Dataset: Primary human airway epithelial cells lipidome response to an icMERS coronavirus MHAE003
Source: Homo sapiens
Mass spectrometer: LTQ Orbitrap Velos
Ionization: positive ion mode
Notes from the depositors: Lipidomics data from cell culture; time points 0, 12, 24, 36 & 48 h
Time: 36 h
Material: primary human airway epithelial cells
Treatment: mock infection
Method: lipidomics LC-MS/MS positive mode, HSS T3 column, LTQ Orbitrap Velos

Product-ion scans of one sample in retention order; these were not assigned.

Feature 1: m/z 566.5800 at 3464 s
#m/z (Th),Abundance
310.3816,0.09
531.6481,0.05
547.7048,0.04
548.7142,0.62
549.6472,1.00

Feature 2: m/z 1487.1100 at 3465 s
#m/z (Th),Abundance
577.6686,0.20
602.8328,0.26
603.8088,0.34
604.7301,0.41
627.7527,0.31
628.7583,0.32
631.7817,0.09
684.6088,0.11
717.9290,0.18
718.6627,0.10
719.9905,0.32
726.8529,0.05
742.8701,0.09
744.7806,0.21
759.9469,0.10
760.9830,0.17
761.7900,0.39
767.7458,0.09
768.8110,1.00
769.6986,0.34
770.5260,0.21
782.9806,0.04
812.2164,0.26
892.9413,0.16
951.7129,0.13
1133.3185,0.12
1339.1755,0.13
1399.2561,0.16

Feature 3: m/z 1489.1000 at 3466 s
#m/z (Th),Abundance
111.8402,0.04
125.9826,0.03
169.9048,0.04
184.0725,1.00
185.0749,0.05
248.8202,0.04
302.9993,0.04
333.3511,0.04
335.1341,0.03
335.9315,0.04
396.9149,0.04
485.3986,0.04
519.2812,0.03
603.5348,0.43
604.5343,0.44
793.5833,0.04
1194.4358,0.06
1228.4648,0.04
1247.2112,0.05
1297.6705,0.06
1298.9984,0.12
1308.7986,0.04
1335.2173,0.04

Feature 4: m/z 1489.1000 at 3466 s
#m/z (Th),Abundance
603.6534,1.00
604.6869,0.89
744.6362,0.70
745.6977,0.58
770.8101,0.06
771.7821,0.03

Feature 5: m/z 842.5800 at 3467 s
#m/z (Th),Abundance
504.4355,0.23
587.6550,0.38
657.7166,1.00
658.4727,0.04
824.7512,0.06

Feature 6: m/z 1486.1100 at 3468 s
#m/z (Th),Abundance
577.7621,0.11
599.4899,0.04
600.7834,0.03
601.6760,0.17
603.6827,0.08
627.6403,0.23
629.7064,0.08
630.7906,0.04
714.6468,0.11
717.6133,0.06
718.7182,0.67
741.6340,0.07
742.7435,0.19
748.7024,0.05
760.8270,0.47
768.6046,1.00
769.6273,0.05
782.6707,0.04
786.7224,0.07
1042.0714,0.03
1468.4427,0.03

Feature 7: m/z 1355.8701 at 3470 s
#m/z (Th),Abundance
505.5448,0.08
569.6812,0.09
585.9113,0.04
666.8631,0.08
718.7700,0.06
760.7378,0.07
771.9078,0.08
786.7694,0.86
787.8224,1.00
788.9557,0.18
812.7709,0.06
829.0188,0.05
839.9220,0.03
990.9083,0.15
1009.7782,0.04
1065.0984,0.13
1106.2069,0.03
1152.1349,0.04
1153.1320,0.10
1339.3451,0.07

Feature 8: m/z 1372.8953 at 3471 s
#m/z (Th),Abundance
612.6479,0.08
651.4574,0.08
718.5330,0.10
719.7855,0.05
762.8297,0.05
764.8053,0.10
770.6417,0.05
775.7897,0.13
786.7845,0.33
787.8834,0.87
788.7108,1.00
789.8667,0.29
800.6747,0.06
815.6726,0.10
897.6539,0.03
911.8040,0.09
941.8340,0.03
1024.7524,0.08
1170.1575,0.04
1297.5122,0.07
1314.2035,0.05
1340.8844,0.03
1355.1711,0.06

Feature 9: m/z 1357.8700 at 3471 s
#m/z (Th),Abundance
496.5388,0.04
512.5712,0.04
649.6605,0.04
717.4507,0.04
720.7769,0.09
721.9489,0.05
760.9193,0.06
761.7918,0.10
772.6241,0.07
774.7852,1.00
775.9065,0.03
786.8767,0.09
787.7649,0.10
789.1116,0.07
797.9692,0.04
822.0524,0.03
992.2313,0.03
993.0461,0.03
1153.1355,0.05
1155.1085,0.19
1156.4315,0.05
1217.4983,0.04
1294.0072,0.03
1339.4443,0.04

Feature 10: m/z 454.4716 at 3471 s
#m/z (Th),Abundance
267.2925,0.03
300.3091,0.47
310.3772,0.04
313.3661,0.03
324.3935,0.08
337.3890,0.04
342.6649,0.03
351.3433,0.05
352.1914,0.04
356.4227,0.15
394.4781,0.12
399.2250,0.26
412.0796,0.10
424.5040,0.96
425.3763,0.03
436.4966,1.00
437.4728,0.28
445.9402,0.03

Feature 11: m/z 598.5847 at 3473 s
#m/z (Th),Abundance
127.0955,0.06
204.1276,0.06
245.2108,0.03
248.1368,0.09
262.2177,0.03
272.2820,0.04
281.3040,0.03
299.2402,0.11
300.3314,0.26
311.6841,0.03
342.3687,0.04
426.4708,0.24
464.4902,0.04
482.6827,0.03
514.8813,0.06
524.6727,0.03
540.5789,0.23
541.5038,0.10
542.5854,0.34
543.4305,0.03
544.5793,0.04
563.6505,0.10
568.7595,0.03
569.9471,0.03
570.6933,0.03
579.7016,0.06
580.6686,1.00
581.5844,0.18

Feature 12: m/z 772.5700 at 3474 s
#m/z (Th),Abundance
184.0461,0.29
185.0443,0.05
561.7412,0.03
629.6921,0.08
630.6931,0.17
631.6566,1.00
632.4154,0.04

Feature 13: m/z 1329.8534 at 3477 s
#m/z (Th),Abundance
476.2399,0.04
620.5387,0.04
640.8602,0.05
744.7821,0.23
745.9101,0.44
746.9230,0.10
760.7617,0.21
761.8375,0.25
762.8048,0.13
763.8822,0.06
774.7820,0.19
906.4513,0.03
964.6324,0.05
1020.9713,0.03
1039.0250,1.00
1254.5103,0.05
1298.4851,0.05
1312.9175,0.04

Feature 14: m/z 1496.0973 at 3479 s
#m/z (Th),Abundance
363.3201,0.13
364.3917,0.06
390.3626,0.31
391.4545,0.15
486.4098,0.04
603.7262,1.00
604.6625,0.75
612.6669,0.06
629.7677,0.27
630.7725,0.16
720.7950,0.06
721.7980,0.12
722.9030,0.06
726.8218,0.12
727.7394,0.09
735.6738,0.03
744.6893,0.66
745.7465,0.52
746.6051,0.04
752.6613,0.70
753.7556,0.59
770.8210,0.14
771.6863,0.16
775.7018,0.04
776.8640,0.05
993.0771,0.08
993.9691,0.24

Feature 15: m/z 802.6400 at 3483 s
#m/z (Th),Abundance
184.0429,0.81
185.0489,0.18
186.0368,0.06
271.3195,0.03
289.3093,0.05
310.2701,0.04
413.4912,0.04
439.5016,0.06
453.3692,0.23
471.3451,0.06
499.3235,0.22
501.4918,0.03
603.6111,0.12
617.6394,0.26
661.6300,0.41
741.5118,0.15
742.6666,0.03
743.8894,0.19
744.6598,1.00
759.7635,0.03
784.7269,0.42
785.8706,0.04

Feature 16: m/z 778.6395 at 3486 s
#m/z (Th),Abundance
95.0856,0.03
121.1006,0.03
184.0727,1.00
185.0764,0.18
186.0771,0.15

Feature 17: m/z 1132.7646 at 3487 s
#m/z (Th),Abundance
309.3098,0.40
340.2629,0.12
391.1926,0.14
396.2867,0.12
498.4075,0.09
544.3522,0.14
546.3822,0.23
556.4872,0.21
572.7678,0.20
575.5574,0.14
589.5114,0.16
605.7661,0.12
628.6429,0.47
646.7855,0.51
725.6824,0.10
767.6829,0.10
808.0470,0.21
808.9141,0.15
832.7993,0.12
908.0499,0.18
954.9406,0.09
969.8754,0.14
970.7844,1.00
994.1228,0.13
1020.9249,0.13
1097.1388,0.40
1101.1343,0.08
1116.0167,0.19

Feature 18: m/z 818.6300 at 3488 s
#m/z (Th),Abundance
95.0850,0.03
97.1015,0.03
104.1062,0.05
146.9812,0.10
184.0726,1.00
185.0748,0.03
186.0757,0.04
633.5759,0.25
635.5298,0.06
759.5284,0.14

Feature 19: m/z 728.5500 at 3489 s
#m/z (Th),Abundance
339.3505,0.04
363.3720,0.21
364.3121,1.00
365.2999,0.89
366.2825,0.24
388.3383,0.05
389.3280,0.06
390.3014,0.17
391.3054,0.11
392.3309,0.04
587.6443,0.73
709.6232,0.29
710.6499,0.22

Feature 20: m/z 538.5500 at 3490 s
#m/z (Th),Abundance
211.2050,0.01
239.2362,0.27
267.2674,0.22
272.2940,0.01
281.2942,0.07
282.2785,0.18
283.2818,0.12
299.3047,0.15
300.3076,0.09
323.3301,0.02
520.5455,0.02
538.5537,1.00

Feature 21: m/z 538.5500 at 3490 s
#m/z (Th),Abundance
267.3198,0.85
268.2055,0.04
272.3419,0.07
282.3283,1.00
283.2803,0.18
299.3468,0.43
300.3653,0.34
505.1608,0.07
519.6984,0.10
520.6325,0.51
521.3174,0.28

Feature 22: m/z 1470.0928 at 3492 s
#m/z (Th),Abundance
363.3808,0.04
364.3325,0.09
577.6862,0.03
603.6487,1.00
604.4880,0.05
629.7115,0.05
722.8053,0.08
725.2584,0.03
726.6722,0.41
743.9116,0.09
744.6523,0.70
746.7355,0.04
747.8188,0.05
770.6726,0.03
967.0414,0.20

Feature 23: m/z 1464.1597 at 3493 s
#m/z (Th),Abundance
718.7337,0.05
719.8820,0.05
720.7256,1.00
721.7139,0.39
734.7161,0.11
735.7405,0.05
744.7357,0.64
745.7185,0.28
746.6780,0.06
758.7324,0.12
759.7321,0.05
903.8623,0.05
927.8011,0.07
928.8093,0.03
1406.3472,0.03

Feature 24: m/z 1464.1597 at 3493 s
#m/z (Th),Abundance
718.7322,0.07
719.8389,0.05
720.7083,1.00
734.7473,0.11
744.7023,0.74
745.7053,0.08
746.7341,0.07
758.7363,0.12
903.7565,0.06
927.7788,0.07
1405.3557,0.06

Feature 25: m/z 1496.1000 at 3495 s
#m/z (Th),Abundance
364.3351,0.10
585.7017,0.04
603.5937,0.07
628.5886,0.03
629.6523,1.00
720.8301,0.07
721.8033,0.08
726.6306,0.28
744.6948,0.05
749.7921,0.03
752.8654,0.06
769.4261,0.04
770.6526,0.74
774.8691,0.04
775.7444,0.05
992.8616,0.11

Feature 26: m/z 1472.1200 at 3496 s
#m/z (Th),Abundance
363.4046,0.07
364.3805,0.28
365.3912,0.11
586.6916,0.06
603.6157,0.75
604.6608,1.00
605.7255,0.71
629.7128,0.05
630.6709,0.03
631.6229,0.03
709.7183,0.04
726.6339,0.36
727.7123,0.37
728.7342,0.18
744.6783,0.43
745.6780,0.74
746.6875,0.62
770.7491,0.06
966.9763,0.07
968.0145,0.16
969.0874,0.21

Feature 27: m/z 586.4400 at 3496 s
#m/z (Th),Abundance
297.3511,0.05
428.4957,0.04
474.4259,0.08
529.5207,0.15
530.4629,1.00
531.0939,0.06
567.6790,0.36
568.6735,0.30

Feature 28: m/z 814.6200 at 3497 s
#m/z (Th),Abundance
184.0956,1.00
185.0905,0.28
186.0957,0.08
629.6633,0.27

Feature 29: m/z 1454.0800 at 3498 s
#m/z (Th),Abundance
363.3239,0.11
364.2788,0.36
365.3635,0.22
585.5588,0.06
586.6645,0.14
587.6646,0.09
710.0142,0.04
720.8123,0.08
726.7037,0.61
727.6946,1.00
728.6857,0.45
948.9385,0.05
950.0486,0.22
950.9949,0.15

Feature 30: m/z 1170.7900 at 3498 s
#m/z (Th),Abundance
482.9479,0.45
509.6134,0.58
512.6831,0.34
514.6648,0.42
536.3306,0.19
539.7312,0.75
552.2235,0.34
584.5553,0.97
594.6195,0.44
662.7583,0.20
682.8689,0.66
683.7227,0.53
684.9733,0.92
696.6135,0.36
733.5846,0.23
786.8553,0.63
802.0985,0.25
838.9750,0.34
845.8152,0.40
846.9202,0.24
856.3191,0.29
1006.9097,0.42
1008.1515,0.21
1008.9089,1.00
1032.0767,0.31
1117.9459,0.27
1135.4349,0.45
1152.9993,0.97

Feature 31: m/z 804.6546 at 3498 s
#m/z (Th),Abundance
184.0603,0.04
606.6840,0.03
620.6793,0.13
663.8885,0.13
664.6937,1.00
665.4617,0.05
747.7483,0.05
762.7312,0.04
787.8878,0.11

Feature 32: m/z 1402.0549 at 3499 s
#m/z (Th),Abundance
313.2945,0.04
363.3784,0.13
364.2579,0.34
486.4242,0.04
535.5984,0.08
585.6603,0.10
676.5342,0.29
724.9598,0.04
726.5928,1.00
746.7992,0.03
898.8533,0.11
948.9749,0.12

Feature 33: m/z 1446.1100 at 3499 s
#m/z (Th),Abundance
364.4007,0.08
390.4716,0.05
577.6688,0.16
578.6065,0.20
579.6558,0.10
603.6073,0.30
629.6545,1.00
630.5068,0.05
675.6742,0.05
676.7625,0.10
702.6646,0.16
718.6947,0.07
719.6398,0.08
720.6395,0.09
726.6859,0.09
727.7395,0.12
728.7140,0.10
744.5984,0.14
745.4319,0.05
746.9305,0.05
768.7783,0.04
769.8232,0.14
770.7437,0.55
771.7677,0.04
838.7968,0.05
992.9417,0.11
1010.2404,0.04
1428.2140,0.12

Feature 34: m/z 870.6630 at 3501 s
#m/z (Th),Abundance
104.1069,0.06
184.0726,1.00
246.0867,0.04
307.2628,0.11
309.2779,0.16

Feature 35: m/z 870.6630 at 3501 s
#m/z (Th),Abundance
184.0264,0.24
246.0544,0.05
286.2862,0.04
307.3128,0.15
309.3103,0.31
310.1171,0.10
462.7791,0.05
504.0883,0.04
505.1842,0.04
586.0884,0.07
603.2904,0.04
614.8480,0.07
615.7357,0.15
676.5284,0.04
683.7522,0.11
684.8756,0.11
685.7045,1.00
687.9791,0.04
712.9304,0.05
749.7208,0.11
757.6515,0.07
789.6818,0.05
807.7229,0.04
810.5552,0.06
811.8354,0.10
812.8029,0.94
824.9387,0.05
852.8706,0.41

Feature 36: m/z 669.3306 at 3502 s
#m/z (Th),Abundance
277.3292,0.07
295.3169,0.62
340.0789,0.20
498.5846,0.03
508.6973,0.07
538.5815,0.09
539.6166,0.04
552.8624,0.05
612.6837,0.04
613.6962,0.10
650.7574,0.74
652.1047,1.00

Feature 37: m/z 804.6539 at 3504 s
#m/z (Th),Abundance
184.1291,0.07
500.3893,0.04
605.7673,0.06
619.7462,0.16
662.7930,0.03
663.6926,1.00
743.6909,0.03
746.7865,0.06
761.7654,0.04
786.6398,0.14
787.7985,0.06

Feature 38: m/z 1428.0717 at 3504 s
#m/z (Th),Abundance
339.3791,0.03
363.4167,0.16
364.3036,0.46
390.3665,0.10
561.6752,0.14
585.7281,0.12
676.7678,0.04
684.6464,0.04
702.5839,0.54
725.9868,0.10
726.6481,1.00
752.7565,0.11
924.9761,0.17
948.8650,0.12
975.1658,0.04

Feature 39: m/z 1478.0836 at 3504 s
#m/z (Th),Abundance
363.4346,0.11
364.2965,0.15
390.4170,0.29
585.6782,0.10
611.7191,0.12
725.9243,0.04
726.7597,0.60
732.7402,0.08
734.7001,0.11
744.8889,0.06
745.9980,0.04
746.8146,0.08
751.3566,0.04
752.6732,1.00
753.6792,0.04
760.7963,0.05
975.0499,0.36

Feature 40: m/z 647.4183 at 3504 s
#m/z (Th),Abundance
479.2317,0.14
535.2950,0.78
591.3580,1.00
647.4208,0.60

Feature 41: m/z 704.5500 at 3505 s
#m/z (Th),Abundance
184.0102,0.07
313.2735,0.06
314.2805,0.08
315.2782,0.06
339.3060,0.16
340.3074,0.27
341.3064,0.16
364.3092,0.73
365.2956,1.00
366.2762,0.52
390.3024,0.24
391.3094,0.45
392.3126,0.25
685.6899,0.17
686.6854,0.44

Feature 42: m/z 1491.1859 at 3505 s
#m/z (Th),Abundance
744.7185,0.10
745.7521,0.12
746.7255,1.00
747.7119,0.18
748.8020,0.05
760.7268,0.15
761.7096,0.03
929.8140,0.07
1433.4409,0.03

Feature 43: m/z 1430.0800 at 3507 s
#m/z (Th),Abundance
314.3100,0.06
340.3215,0.08
363.3071,0.14
364.3058,0.56
365.3996,0.26
390.3954,0.13
391.3306,0.10
393.3933,0.12
537.7092,0.09
585.7736,0.06
586.7354,0.14
678.5934,0.06
702.6907,0.32
703.7477,0.82
704.6265,0.37
709.7131,0.05
726.6504,0.86
727.6434,1.00
728.7275,0.85
752.7375,0.16
753.7399,0.07
754.8473,0.06
925.1038,0.07
925.9805,0.14
927.0023,0.14
949.9418,0.07
950.9891,0.25
976.0752,0.05

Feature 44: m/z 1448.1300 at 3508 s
#m/z (Th),Abundance
323.3175,0.05
343.4159,0.04
364.4240,0.14
365.4522,0.03
390.4823,0.09
391.4529,0.03
504.4596,0.13
562.7211,0.04
603.6843,0.83
604.6461,1.00
605.6838,0.61
629.8233,0.08
630.7600,0.07
685.7512,0.03
702.7496,0.26
703.7062,0.35
704.7695,0.22
744.6646,0.60
745.7028,0.68
746.7272,0.82
968.0950,0.10
968.9388,0.12
1266.3721,0.03

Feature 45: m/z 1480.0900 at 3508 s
#m/z (Th),Abundance
363.4064,0.13
364.3699,0.42
390.4489,0.41
391.4063,0.23
612.8046,0.11
613.8232,0.14
720.7509,0.76
726.7739,0.47
727.7799,0.71
728.7566,0.30
732.7183,0.20
734.7275,0.74
735.7982,0.20
746.0831,0.13
746.8669,0.73
747.7954,0.25
748.7997,0.28
752.8308,0.48
753.7695,1.00
754.6558,0.60
760.6848,0.81
774.9141,0.18
778.2531,0.12
778.8621,0.25
903.8234,0.11
974.9955,0.21
976.0903,0.27
977.1393,0.29

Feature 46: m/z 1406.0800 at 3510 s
#m/z (Th),Abundance
313.3137,0.03
339.3846,0.09
340.3189,0.09
364.2675,0.32
365.3575,0.16
366.2484,0.05
390.2859,0.08
391.3880,0.09
463.3097,0.04
561.5835,0.10
562.5824,0.19
563.5974,0.10
684.7131,0.03
685.6891,0.04
702.6340,0.53
703.6639,1.00
704.6398,0.55
838.8865,0.05
925.0334,0.08
925.9453,0.11
926.8995,0.21
952.0048,0.04
952.9707,0.08

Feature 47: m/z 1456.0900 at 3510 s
#m/z (Th),Abundance
363.4235,0.14
364.3523,0.21
365.3259,0.08
390.3611,0.33
391.4364,0.18
392.2865,0.05
561.5620,0.03
562.6541,0.04
611.7454,0.08
612.6814,0.09
613.7949,0.06
702.6068,0.21
703.6888,0.34
704.6650,0.22
752.6957,0.56
753.6608,1.00
754.6489,0.41
951.3005,0.06
952.0638,0.11
953.0768,0.04
976.0487,0.12
976.9495,0.15

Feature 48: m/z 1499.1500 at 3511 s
#m/z (Th),Abundance
364.3306,0.05
504.5877,0.04
604.5685,0.04
605.7372,0.07
606.6396,0.06
631.8961,0.04
655.7932,0.84
656.8021,1.00
702.8435,0.12
703.7075,0.07
744.6941,0.04
745.7650,0.06
746.8171,0.12
747.7494,0.14
753.9348,0.05
754.7867,0.03
796.7600,0.70
797.7156,0.68
798.4514,0.10
995.2798,0.06
1020.0062,0.06

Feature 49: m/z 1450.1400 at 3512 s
#m/z (Th),Abundance
324.3343,0.07
336.3275,0.12
364.3586,0.05
365.2134,0.05
504.4613,0.24
537.7302,0.05
583.9836,0.07
591.5345,0.06
603.6826,0.11
604.7074,0.12
606.3698,0.32
607.8376,0.21
702.7260,0.06
703.7772,0.09
704.7193,0.08
720.7819,0.11
744.7950,0.21
746.8888,0.26
747.8419,0.66
748.7823,1.00
814.9304,0.05
915.8961,0.10
930.0568,0.11
996.8193,0.10
1194.0629,0.11
1309.2485,0.06
1377.9347,0.06
1407.4022,0.21

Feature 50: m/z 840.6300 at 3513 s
#m/z (Th),Abundance
184.0108,1.00
185.0276,0.22
186.0702,0.07
655.6648,0.24

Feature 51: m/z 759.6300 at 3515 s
#m/z (Th),Abundance
184.1105,1.00
185.0416,0.03
618.7234,0.34
741.7671,0.20
